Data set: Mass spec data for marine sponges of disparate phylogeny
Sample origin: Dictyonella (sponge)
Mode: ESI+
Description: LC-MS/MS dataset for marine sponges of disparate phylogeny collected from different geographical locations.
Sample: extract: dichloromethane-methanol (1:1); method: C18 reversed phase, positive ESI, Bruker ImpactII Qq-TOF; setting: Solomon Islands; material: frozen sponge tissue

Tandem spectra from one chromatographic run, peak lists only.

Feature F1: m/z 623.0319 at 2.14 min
623.0318 999
540.0067 806
393.9703 417
477.9878 406
558.0175 321
475.9929 283
455.9870 253
413.9771 197
415.9724 169
331.9531 155

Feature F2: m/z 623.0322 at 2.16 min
623.0318 999
540.0070 768
477.9898 421
558.0182 271
475.9937 267
393.9696 252
331.9539 202
455.9886 190
415.9732 159
413.9772 154

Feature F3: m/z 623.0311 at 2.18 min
623.0323 999
540.0062 896
477.9894 399
558.0161 370
393.9706 350
455.9882 266
413.9768 257
475.9936 242
415.9728 183
331.9538 182

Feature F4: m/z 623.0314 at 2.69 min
623.0323 999
540.0061 803
477.9887 387
558.0154 345
393.9707 315
455.9872 277
475.9931 230
413.9753 172
415.9719 167
331.9542 161

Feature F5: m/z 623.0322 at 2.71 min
623.0322 999
540.0068 759
477.9905 357
475.9937 278
558.0173 277
393.9711 242
455.9872 229
415.9738 185
413.9785 166
331.9539 162

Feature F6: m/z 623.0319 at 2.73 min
623.0329 999
540.0054 944
477.9893 361
475.9938 336
558.0168 309
393.9713 307
455.9867 203
331.9541 157
413.9760 155
415.9734 141

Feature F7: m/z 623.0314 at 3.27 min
623.0320 999
540.0062 930
477.9893 442
393.9710 384
558.0159 348
475.9937 343
413.9767 244
455.9878 232
415.9725 191
331.9538 191

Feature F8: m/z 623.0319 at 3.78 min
623.0327 999
540.0072 965
477.9896 397
558.0165 343
393.9703 324
475.9943 252
455.9864 247
413.9765 228
331.9532 202
415.9736 202

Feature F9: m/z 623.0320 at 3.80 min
623.0333 999
540.0060 984
477.9893 475
475.9944 376
558.0170 330
393.9693 285
455.9882 251
415.9727 249
331.9531 234
413.9761 207

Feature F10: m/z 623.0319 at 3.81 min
540.0062 999
623.0325 951
477.9899 530
393.9704 428
558.0171 387
475.9927 313
455.9878 300
413.9778 261
415.9720 246
331.9537 228

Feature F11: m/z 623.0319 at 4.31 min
623.0322 999
540.0056 825
477.9900 344
558.0178 310
393.9712 305
475.9940 304
455.9875 194
415.9732 184
413.9765 170
331.9549 154

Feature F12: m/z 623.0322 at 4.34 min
623.0335 999
540.0068 742
477.9893 350
558.0188 309
393.9713 302
475.9942 265
455.9882 240
331.9532 190
415.9718 147
413.9769 141

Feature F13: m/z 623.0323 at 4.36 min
540.0062 999
623.0331 913
477.9901 346
558.0189 320
475.9943 315
393.9722 306
413.9766 233
455.9882 225
331.9534 200
415.9733 147

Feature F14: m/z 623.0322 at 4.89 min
623.0320 999
540.0068 832
477.9897 347
393.9706 299
558.0164 295
475.9939 272
455.9871 260
413.9754 199
331.9528 190
415.9723 166

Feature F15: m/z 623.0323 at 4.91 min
623.0328 999
540.0066 840
477.9893 391
558.0166 315
393.9692 293
475.9927 273
455.9860 267
415.9718 177
351.9597 170
413.9771 160

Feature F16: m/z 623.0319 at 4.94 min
623.0319 999
540.0057 766
477.9911 371
558.0166 323
393.9718 254
413.9761 252
475.9940 249
455.9871 208
415.9714 185
331.9537 177

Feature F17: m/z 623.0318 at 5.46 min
623.0331 999
540.0067 750
477.9902 424
393.9722 303
475.9945 290
558.0172 250
413.9772 202
331.9540 197
455.9882 191
415.9724 164

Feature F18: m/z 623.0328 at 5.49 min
623.0335 999
540.0072 888
393.9713 469
477.9910 435
455.9875 330
558.0182 326
475.9944 322
413.9768 265
331.9529 254
415.9737 166

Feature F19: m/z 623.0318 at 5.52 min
623.0318 999
540.0068 831
477.9898 381
558.0171 369
393.9696 333
475.9937 295
455.9874 233
331.9531 175
413.9768 159
415.9714 136

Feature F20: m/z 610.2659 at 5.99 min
292.1442 999
610.2657 454
495.2025 238
293.1473 184
467.2085 112
116.0706 90
418.1768 74
496.2062 68
275.1176 67
263.1182 64

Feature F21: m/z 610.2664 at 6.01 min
292.1443 999
610.2660 361
495.2024 197
293.1476 183
116.0705 89
467.2077 89
418.1758 86
496.2050 60
263.1180 57
275.1182 51

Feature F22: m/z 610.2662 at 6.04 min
292.1444 999
610.2665 393
495.2028 216
293.1475 201
467.2078 94
418.1766 91
116.0709 88
496.2042 66
263.1169 59
275.1183 56

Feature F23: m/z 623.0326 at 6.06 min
623.0327 999
540.0061 743
477.9888 392
393.9702 323
558.0176 321
475.9948 288
413.9777 244
415.9725 198
455.9870 191
331.9534 185

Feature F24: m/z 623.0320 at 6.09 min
623.0314 999
540.0066 732
477.9890 284
393.9713 276
558.0179 254
475.9928 215
455.9876 213
331.9542 157
413.9765 151
415.9721 143

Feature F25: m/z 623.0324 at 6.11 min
623.0341 999
540.0056 783
477.9900 361
393.9694 329
558.0178 300
475.9938 257
413.9779 236
455.9872 186
415.9716 159

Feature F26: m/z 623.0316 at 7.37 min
623.0321 999
540.0052 753
477.9898 333
558.0167 299
475.9938 269
393.9703 266
455.9875 202
413.9753 190
331.9539 187
415.9727 158

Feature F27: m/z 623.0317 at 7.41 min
623.0333 999
540.0072 712
477.9893 391
558.0165 323
475.9943 309
393.9707 304
455.9875 247
331.9533 204
413.9764 181
415.9723 164

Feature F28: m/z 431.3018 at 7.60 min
182.0921 999
431.3015 561
122.0711 197
227.1139 132
227.0591 114
183.0951 78
95.0605 68

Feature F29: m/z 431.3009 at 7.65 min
182.0920 999
431.3018 663
122.0711 241
227.1138 129
183.0953 88
95.0605 53

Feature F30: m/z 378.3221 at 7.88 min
157.1079 999
378.3221 776
98.0597 101
115.0862 91
158.1107 69
131.1288 47

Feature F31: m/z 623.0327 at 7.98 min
623.0322 999
540.0059 732
477.9904 284
475.9940 275
393.9719 271
558.0162 262
455.9871 239
413.9766 176
331.9531 140
351.9601 137

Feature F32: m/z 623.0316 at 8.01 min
623.0317 999
540.0063 953
477.9903 479
558.0182 396
475.9942 383
393.9700 349
455.9877 320
415.9703 197
413.9772 182
331.9539 146

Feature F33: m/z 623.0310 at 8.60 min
623.0323 999
540.0069 775
477.9898 344
475.9936 274
558.0173 269
393.9699 259
455.9890 226
331.9540 166
415.9733 162
413.9764 144

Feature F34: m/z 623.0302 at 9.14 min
623.0330 999
540.0065 739
477.9892 300
475.9940 296
558.0164 280
455.9880 230
393.9724 215
413.9777 184
415.9716 174
331.9523 154

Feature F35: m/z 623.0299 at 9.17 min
623.0322 999
540.0067 712
477.9897 354
475.9932 341
558.0149 298
393.9706 297
455.9862 203
413.9774 183
331.9533 179
415.9731 155

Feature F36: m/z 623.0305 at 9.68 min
623.0323 999
540.0063 823
477.9883 471
558.0165 333
393.9696 296
455.9868 263
415.9716 249
475.9934 226
331.9529 222
413.9766 215

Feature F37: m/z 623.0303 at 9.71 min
623.0330 999
540.0059 852
477.9892 395
558.0178 301
393.9706 280
475.9931 240
455.9876 221
331.9532 189
413.9782 159
351.9573 155

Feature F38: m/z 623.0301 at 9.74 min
623.0318 999
540.0058 878
477.9888 402
558.0165 312
475.9940 290
393.9701 285
455.9865 260
413.9774 182
331.9535 145
351.9585 139

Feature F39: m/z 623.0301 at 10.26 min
623.0314 999
540.0058 733
477.9886 391
393.9697 270
558.0157 250
455.9878 243
475.9935 239
351.9596 176
413.9771 163
331.9528 157

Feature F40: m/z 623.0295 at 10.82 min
623.0325 999
540.0063 772
558.0167 357
477.9882 330
393.9702 307
475.9929 281
413.9769 196
455.9864 185
351.9576 130
289.9441 124

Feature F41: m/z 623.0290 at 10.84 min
623.0334 999
540.0059 783
477.9900 378
393.9715 306
475.9937 291
558.0172 275
455.9872 269
331.9529 209
413.9777 154
351.9614 145

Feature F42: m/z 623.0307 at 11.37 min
623.0323 999
540.0064 863
475.9931 350
477.9888 336
558.0164 289
393.9714 272
455.9876 257
331.9536 221
413.9787 212
415.9709 173

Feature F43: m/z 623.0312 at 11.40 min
623.0317 999
540.0056 839
475.9936 334
477.9888 330
558.0176 314
393.9696 292
455.9870 288
413.9765 254
415.9719 187
289.9433 167

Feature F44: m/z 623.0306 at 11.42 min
623.0336 999
540.0074 790
477.9893 368
393.9716 344
558.0177 316
475.9947 313
413.9763 229
455.9887 221
331.9531 202
289.9434 147

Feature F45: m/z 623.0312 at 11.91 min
623.0332 999
540.0070 810
477.9895 403
558.0190 332
475.9929 254
393.9704 246
455.9880 220
331.9546 202
413.9760 189
415.9731 178

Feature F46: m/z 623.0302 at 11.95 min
623.0326 999
540.0062 698
477.9893 365
558.0175 269
475.9920 269
393.9702 250
455.9882 247
415.9731 140
413.9771 137
331.9554 134

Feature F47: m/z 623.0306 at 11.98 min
623.0317 999
540.0062 692
393.9706 309
477.9901 266
558.0163 253
475.9958 213
455.9870 205
415.9709 174
413.9751 164

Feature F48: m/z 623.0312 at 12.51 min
623.0328 999
540.0043 925
477.9889 445
393.9701 422
455.9869 321
558.0183 259
475.9933 247
351.9599 219

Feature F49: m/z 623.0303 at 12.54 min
623.0315 999
540.0062 814
477.9876 389
393.9713 280
455.9863 257
475.9934 226
558.0190 223
415.9731 189

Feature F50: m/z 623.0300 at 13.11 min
623.0317 999
540.0063 983
477.9904 452
393.9721 324
475.9943 308
558.0176 292

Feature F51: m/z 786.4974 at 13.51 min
173.9358 999
175.9320 598
378.1235 569
146.9250 443
380.1199 343
288.1249 330
148.9209 248
582.3122 234
184.0730 144
584.3095 133

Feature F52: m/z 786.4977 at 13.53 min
173.9356 999
378.1232 615
175.9317 601
146.9247 456
380.1198 368
288.1255 298
148.9209 235
582.3118 228
584.3084 158
379.1270 110

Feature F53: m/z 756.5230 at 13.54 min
116.9503 999
267.1162 435
525.3257 434
118.9485 373
321.1380 301
527.3251 186
526.3296 164
294.1276 160
269.1147 154
323.1366 130

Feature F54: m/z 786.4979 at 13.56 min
173.9356 999
378.1234 601
175.9319 582
146.9247 440
380.1201 363
288.1250 303
582.3115 254
148.9209 247
584.3082 168
379.1269 111

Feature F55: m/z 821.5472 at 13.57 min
359.1511 999
590.3495 454
361.1468 332
360.1541 239
592.3464 205
591.3533 179
184.0728 159
185.0097 128
251.0570 113
386.1620 85

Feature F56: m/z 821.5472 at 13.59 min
359.1514 999
590.3498 457
361.1468 333
360.1551 237
592.3465 186
591.3536 171
185.0100 157
184.0727 156
251.0577 110
289.0731 81

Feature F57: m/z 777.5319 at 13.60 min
164.9702 999
369.1580 589
166.9655 317
184.0723 244
371.1532 203
205.1946 172
112.9642 154
370.1610 120
573.3455 84
165.9703 56

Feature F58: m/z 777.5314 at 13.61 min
164.9700 999
369.1577 505
166.9656 327
184.0730 168
205.1944 167
371.1542 157
112.9638 137
370.1612 109
573.3470 94
114.9593 57

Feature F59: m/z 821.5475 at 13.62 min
359.1511 999
590.3497 446
361.1472 313
360.1547 209
592.3472 190
591.3544 181
185.0104 145
184.0731 121
251.0573 98
386.1625 85

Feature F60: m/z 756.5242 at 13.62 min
116.9505 999
525.3268 447
118.9486 393
267.1168 335
321.1384 314
294.1272 279
527.3264 190
526.3299 148
323.1368 119
269.1157 109

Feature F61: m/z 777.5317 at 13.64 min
164.9698 999
369.1579 467
166.9654 299
112.9641 173
371.1538 165
205.1944 148
184.0725 148
370.1612 97
573.3451 78
149.1316 48

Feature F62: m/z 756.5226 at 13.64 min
116.9502 999
525.3254 463
118.9485 350
321.1379 328
267.1162 320
294.1270 287
527.3251 207
526.3288 157
269.1147 125
323.1366 116

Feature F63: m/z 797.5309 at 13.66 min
156.9536 999
184.0727 657
361.1415 496
158.9492 344
205.1943 323
129.9428 197
363.1375 168
565.3300 145
149.1318 118
362.1442 93

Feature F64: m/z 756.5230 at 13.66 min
116.9503 999
525.3260 410
118.9484 390
267.1162 344
294.1271 299
321.1381 288
527.3254 166
526.3293 135
269.1145 128
323.1364 111

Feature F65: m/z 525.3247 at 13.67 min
116.9504 999
294.1274 390
267.1167 375
321.1381 373
118.9485 351
323.1371 158
89.9395 150
296.1254 145
269.1153 130
322.1420 83

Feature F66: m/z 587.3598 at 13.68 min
178.9857 999
180.9811 284
151.9749 177
169.9856 99
359.1510 89
383.1740 80
179.9854 64
137.9588 61
115.9639 59
153.9699 57

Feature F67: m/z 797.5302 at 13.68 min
156.9538 999
184.0730 801
361.1414 538
158.9491 366
205.1945 356
565.3297 182
363.1386 173
129.9429 168
149.1319 114
362.1458 91

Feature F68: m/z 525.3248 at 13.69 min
116.9504 999
118.9487 395
267.1165 334
321.1380 305
294.1274 286
89.9395 184
269.1152 129
323.1367 125
296.1260 119
91.9378 72

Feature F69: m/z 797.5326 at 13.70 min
156.9536 999
184.0728 734
361.1416 459
205.1941 340
158.9491 335
363.1379 179
129.9427 178
565.3299 150
149.1318 115
362.1451 95

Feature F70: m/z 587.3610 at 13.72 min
178.9856 999
180.9811 325
151.9745 163
169.9854 108
383.1736 95
359.1503 84
115.9632 75
155.9697 64
124.9640 63
153.9707 57

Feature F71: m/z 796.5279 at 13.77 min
156.9538 999
184.0730 928
205.1945 397
158.9491 325
565.3298 323
361.1416 291
567.3273 126
566.3333 122
363.1382 105
288.1249 98

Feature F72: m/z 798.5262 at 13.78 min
156.9537 999
184.0726 644
158.9491 418
361.1420 392
205.1945 320
129.9427 198
363.1376 147
565.3304 114
149.1323 99
362.1446 84

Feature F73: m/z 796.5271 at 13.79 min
156.9537 999
184.0728 928
205.1948 432
361.1417 356
565.3301 327
158.9493 317
567.3278 129
363.1375 120
566.3351 114
794.6064 85

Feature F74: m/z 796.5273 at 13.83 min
184.0728 999
156.9538 911
205.1947 385
361.1418 319
565.3295 310
158.9491 291
567.3262 135
566.3333 113
363.1382 95
794.6058 95

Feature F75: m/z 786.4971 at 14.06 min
173.9357 999
175.9318 612
146.9248 448
378.1237 345
184.0729 257
148.9211 227
380.1198 195
582.3115 189
288.1256 137
584.3080 116

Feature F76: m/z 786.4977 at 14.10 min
173.9353 999
175.9319 561
146.9246 447
378.1236 398
184.0726 293
380.1195 282
582.3113 228
148.9211 223
288.1251 142
584.3085 135

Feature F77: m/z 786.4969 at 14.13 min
173.9357 999
175.9319 568
378.1235 425
146.9248 401
184.0726 383
380.1193 264
148.9210 247
582.3109 233
584.3080 135
288.1254 124

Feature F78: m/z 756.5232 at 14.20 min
116.9505 999
267.1166 626
118.9487 411
321.1385 373
525.3266 355
294.1277 270
269.1153 226
527.3259 158
323.1371 142
526.3303 116

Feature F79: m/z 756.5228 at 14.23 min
116.9504 999
267.1163 680
118.9485 381
321.1381 355
525.3260 332
269.1149 257
294.1274 239
527.3252 142
323.1366 142
526.3298 113

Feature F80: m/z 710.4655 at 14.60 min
242.0593 999
216.0799 621
463.2739 301
243.0624 127
710.4680 106
464.2773 95
259.0852 72
217.0827 69

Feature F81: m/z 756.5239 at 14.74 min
116.9503 999
118.9486 381
525.3259 368
267.1162 331
321.1380 286
294.1271 272
527.3251 161
323.1365 119
296.1265 119
526.3301 111

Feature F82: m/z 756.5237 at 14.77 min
116.9504 999
525.3274 353
118.9488 339
267.1164 296
321.1388 276
294.1277 270
527.3257 137
269.1155 113
526.3304 107
296.1254 97

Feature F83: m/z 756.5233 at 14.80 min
116.9503 999
118.9486 371
267.1164 326
525.3262 324
294.1273 293
321.1383 240
527.3246 137
269.1146 124
296.1256 122
323.1360 111

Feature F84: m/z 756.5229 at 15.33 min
116.9503 999
118.9487 419
525.3265 376
267.1165 297
321.1379 273
294.1283 257
527.3259 190
184.0732 170
296.1254 128
323.1380 127

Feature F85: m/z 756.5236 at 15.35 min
116.9504 999
525.3259 437
118.9487 367
321.1381 335
294.1273 296
267.1166 284
527.3245 180
526.3291 159
323.1372 140
184.0732 137

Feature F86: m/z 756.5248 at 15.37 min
116.9504 999
525.3259 400
118.9489 344
267.1165 319
294.1271 301
321.1377 276
527.3250 175
184.0728 145
269.1142 126
526.3290 123

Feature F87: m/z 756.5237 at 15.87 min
116.9504 999
184.0729 732
525.3262 366
118.9487 332
321.1387 313
267.1163 275
294.1274 239
168.0783 158
527.3261 150
526.3298 135

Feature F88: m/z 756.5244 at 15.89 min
116.9504 999
184.0725 756
525.3255 443
118.9485 370
294.1268 355
321.1376 329
267.1161 267
527.3235 189
168.0780 158
526.3287 145

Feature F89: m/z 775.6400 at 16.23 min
184.0728 999
168.0781 150
185.0759 59
775.6420 45

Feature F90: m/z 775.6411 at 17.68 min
184.0731 999
168.0782 270
185.0758 55
775.6420 40

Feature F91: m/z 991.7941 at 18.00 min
260.1981 999
507.3925 252
261.2012 152
508.3958 92
991.7956 73
744.6004 59

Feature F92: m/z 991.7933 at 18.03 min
260.1982 999
507.3916 272
261.2011 166
508.3952 110
744.5991 53
991.7953 51

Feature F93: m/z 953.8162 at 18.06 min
220.2056 999
485.4102 312
467.3997 226
221.2090 131
486.4133 104
263.2115 92
469.4150 81
468.4026 80
95.0855 65
205.1948 48

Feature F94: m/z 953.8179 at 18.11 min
220.2054 999
485.4093 312
467.3979 201
221.2087 158
486.4130 122
263.2113 88
469.4134 86
95.0854 72
468.4022 65
205.1946 56

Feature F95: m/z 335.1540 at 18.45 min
130.9662 999
132.9644 391
89.9398 291
267.1168 140
91.9382 111
103.9553 66
131.9630 60
269.1155 58
294.1263 55

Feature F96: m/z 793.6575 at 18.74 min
184.0727 999
236.2007 151
501.4049 78

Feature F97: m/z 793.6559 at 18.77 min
184.0728 999
236.2003 125
501.4044 72

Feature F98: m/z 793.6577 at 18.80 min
184.0728 999
236.2007 117
501.4041 61

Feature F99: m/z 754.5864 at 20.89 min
754.5865 999
260.1985 266
395.3047 263
288.1935 259
303.2049 213
220.2057 160
396.3073 90
327.2408 80
407.3029 70
550.4013 58

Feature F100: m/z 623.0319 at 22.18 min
623.0321 999
540.0065 693
477.9894 397
393.9704 311
475.9930 256
331.9549 208
558.0178 204
455.9899 196
413.9771 133
